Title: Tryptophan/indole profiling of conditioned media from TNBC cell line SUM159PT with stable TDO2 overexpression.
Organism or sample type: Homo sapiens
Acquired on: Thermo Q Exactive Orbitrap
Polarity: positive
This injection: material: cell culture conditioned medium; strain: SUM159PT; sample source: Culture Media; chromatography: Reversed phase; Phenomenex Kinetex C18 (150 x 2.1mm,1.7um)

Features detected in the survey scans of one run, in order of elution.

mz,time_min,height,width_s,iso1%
111.080,1.00,1.9e4,4,-
308.206,1.01,1.0e5,1,-
234.133,1.01,4.8e4,1,-
85.040,1.01,2.4e4,15,-
124.040,1.01,2.4e4,9,-
203.139,1.01,3.8e5,2,-
330.129,1.01,8.9e4,1,-
221.095,1.01,6.6e4,1,-
174.022,1.01,6.3e4,2,-
179.093,1.01,5.7e4,29,-
164.930,1.01,2.5e4,11,-
171.005,1.01,1.8e4,3,-
312.120,1.02,8.9e4,2,-
162.058,1.02,6.4e4,2,-
257.113,1.02,4.0e4,2,-
157.122,1.02,2.3e4,39,-
235.169,1.02,1.6e4,2,-
222.052,1.03,5.5e5,2,-
241.058,1.03,5.2e5,2,-
261.144,1.03,3.1e5,2,-
244.034,1.03,2.6e5,2,-
110.522,1.03,1.7e5,2,-
215.139,1.03,1.2e5,2,-
229.154,1.03,1.1e5,2,-
218.982,1.03,7.9e4,2,-
189.123,1.03,7.8e4,2,-
180.032,1.03,5.0e4,2,-
147.113,1.03,4.4e4,11,-
135.003,1.03,3.8e4,4,-
124.041,1.03,2.9e4,5,-
187.000,1.03,2.7e4,5,-
136.112,1.03,1.8e4,4,-
164.920,1.03,1.6e4,21,-
165.091,1.03,1.4e4,3,-
265.085,1.03,3.9e4,2,-
131.070,1.03,1.6e4,2,-
127.050,1.04,1.0e5,2,-
94.545,1.04,8.1e4,9,-
135.101,1.04,1.6e4,9,-
233.149,1.05,2.4e5,2,-
279.100,1.05,1.4e5,2,-
174.055,1.05,7.5e4,2,-
180.088,1.05,4.8e5,2,-
129.066,1.05,4.5e5,2,-
184.060,1.05,7.1e4,2,-
219.079,1.05,6.6e4,3,-
153.041,1.05,4.3e4,2,-
212.091,1.05,4.2e4,2,-
189.980,1.05,2.6e4,13,-
144.982,1.06,2.6e5,18,-
110.522,1.06,1.8e5,7,-
354.011,1.06,1.3e5,16,-
146.980,1.06,1.1e5,18,-
191.139,1.06,9.3e4,2,-
212.103,1.06,6.2e4,2,-
293.097,1.06,5.9e4,23,-
356.009,1.06,5.9e4,16,-
303.147,1.06,5.6e4,2,-
203.048,1.06,5.6e4,2,-
367.991,1.06,4.1e4,22,-
344.014,1.06,3.1e4,17,-
310.021,1.06,2.6e4,12,-
142.097,1.06,2.5e4,22,-
125.107,1.06,2.0e4,22,-
182.962,1.06,1.9e4,9,-
118.065,1.06,1.5e4,16,-
103.955,1.06,1.4e4,4,-
244.201,1.07,3.8e5,2,12
221.092,1.07,2.1e5,2,-
203.081,1.07,9.9e4,2,-
154.061,1.07,5.5e4,2,-
269.113,1.07,5.1e4,2,-
264.053,1.07,4.8e4,4,-
151.096,1.07,5.3e5,2,-
203.139,1.07,1.4e5,2,-
168.123,1.07,1.2e5,2,-
196.154,1.07,8.4e4,1,-
122.060,1.07,2.1e4,22,-
128.082,1.07,1.4e4,3,-
100.033,1.08,6.2e4,15,-
187.057,1.08,4.8e4,2,-
223.074,1.08,1.7e4,3,-
296.124,1.09,2.0e5,2,-
189.123,1.09,1.8e5,2,-
245.149,1.09,1.7e5,2,-
376.060,1.09,9.2e4,4,-
159.149,1.09,3.4e4,2,-
217.104,1.09,2.5e4,13,-
162.058,1.09,5.3e4,2,-
212.074,1.09,5.1e4,2,-
90.008,1.09,1.7e4,2,-
137.060,1.09,1.4e4,16,-
116.053,1.10,4.8e4,3,-
232.980,1.10,4.4e4,2,-
204.026,1.10,2.8e4,2,-
162.076,1.10,2.1e4,2,-
88.509,1.10,1.5e4,9,-
123.964,1.10,1.1e4,4,-
295.060,1.11,2.8e4,3,-
215.139,1.11,2.5e5,3,8
128.071,1.11,1.3e5,3,-
112.520,1.11,1.7e4,17,-
268.103,1.11,1.5e4,18,-
160.076,1.12,2.7e5,2,-
144.066,1.12,2.3e5,2,-
109.022,1.12,1.6e5,27,-
94.545,1.12,9.2e4,6,-
337.014,1.12,4.7e4,18,-
164.093,1.12,4.0e4,2,-
124.041,1.12,3.3e4,4,-
168.989,1.12,1.7e4,10,-
132.531,1.12,1.5e4,5,-
354.040,1.12,1.5e4,5,-
150.996,1.12,1.3e4,3,-
346.009,1.13,3.9e5,22,11
371.019,1.13,9.9e4,21,-
136.112,1.13,1.6e4,2,-
321.987,1.13,1.5e4,3,-
193.989,1.13,1.5e4,5,-
199.133,1.13,1.3e4,4,-
113.959,1.13,1.2e4,5,-
141.102,1.13,1.2e4,4,-
253.118,1.13,3.9e4,2,-
192.069,1.13,3.5e4,2,-
220.063,1.13,2.4e4,3,-
269.283,1.13,1.6e4,7,-
89.008,1.13,1.1e4,3,-
381.985,1.14,2.1e4,17,-
142.123,1.14,1.3e4,11,-
122.547,1.15,5.5e5,8,-
201.073,1.15,5.1e4,2,-
123.049,1.15,4.6e4,6,-
131.533,1.15,4.5e4,4,-
162.022,1.15,4.4e4,2,-
81.045,1.15,1.9e4,23,-
113.096,1.15,1.4e4,9,-
87.092,1.15,1.3e5,42,-
271.074,1.15,3.0e4,5,-
159.102,1.15,1.3e4,5,-
110.522,1.16,1.8e5,5,-
127.075,1.16,4.1e4,22,-
124.041,1.16,2.9e4,4,-
113.107,1.16,2.4e4,29,-
252.174,1.16,1.6e4,7,-
245.149,1.17,1.4e5,2,-
139.050,1.17,9.0e4,3,-
114.558,1.17,4.3e4,6,-
146.961,1.17,1.5e4,18,-
111.080,1.17,1.5e4,13,-
142.939,1.17,1.4e4,7,-
105.520,1.17,1.4e4,3,-
136.022,1.17,1.3e4,6,-
193.122,1.17,1.1e4,3,-
113.034,1.18,5.3e4,2,-
385.219,1.18,4.8e4,2,-
218.102,1.18,3.1e4,2,-
172.097,1.18,2.7e4,7,-
130.533,1.18,2.5e4,12,-
125.002,1.18,1.4e4,8,-
166.981,1.18,1.3e4,5,-
240.084,1.18,1.8e4,2,-
297.108,1.19,2.8e5,2,-
182.081,1.19,1.9e5,2,-
200.092,1.19,8.2e4,3,-
249.090,1.19,4.6e4,2,-
196.600,1.19,3.4e4,2,-
459.171,1.19,2.4e4,2,-
103.032,1.19,2.2e4,17,-
156.102,1.19,1.6e4,13,-
90.008,1.19,1.4e4,9,-
125.082,1.19,1.4e4,6,-
117.028,1.19,1.3e4,4,-
143.034,1.19,1.2e4,5,-
250.147,1.19,1.2e4,3,-
241.980,1.19,1.2e4,3,-
139.050,1.20,9.7e4,2,-
110.024,1.20,1.7e4,16,-
119.014,1.20,1.7e4,19,-
102.037,1.20,1.7e4,5,-
185.984,1.20,1.4e4,3,-
83.049,1.20,1.3e4,6,-
92.071,1.20,1.2e4,8,-
118.090,1.20,1.1e4,5,-
100.112,1.21,8.2e4,2,-
263.069,1.21,3.3e4,2,-
211.073,1.21,1.6e4,2,-
110.060,1.21,1.2e4,4,-
311.123,1.21,1.1e5,2,-
298.114,1.21,1.1e5,3,-
152.057,1.21,9.0e4,2,-
164.037,1.21,5.3e4,2,-
122.027,1.21,2.8e4,3,-
293.112,1.21,2.3e4,2,-
137.082,1.22,1.4e4,3,-
276.144,1.23,3.9e4,2,-
187.097,1.23,1.9e4,2,-
238.129,1.23,1.6e4,12,-
197.103,1.23,1.6e4,6,-
126.066,1.23,1.3e4,5,-
160.076,1.23,3.9e5,2,10
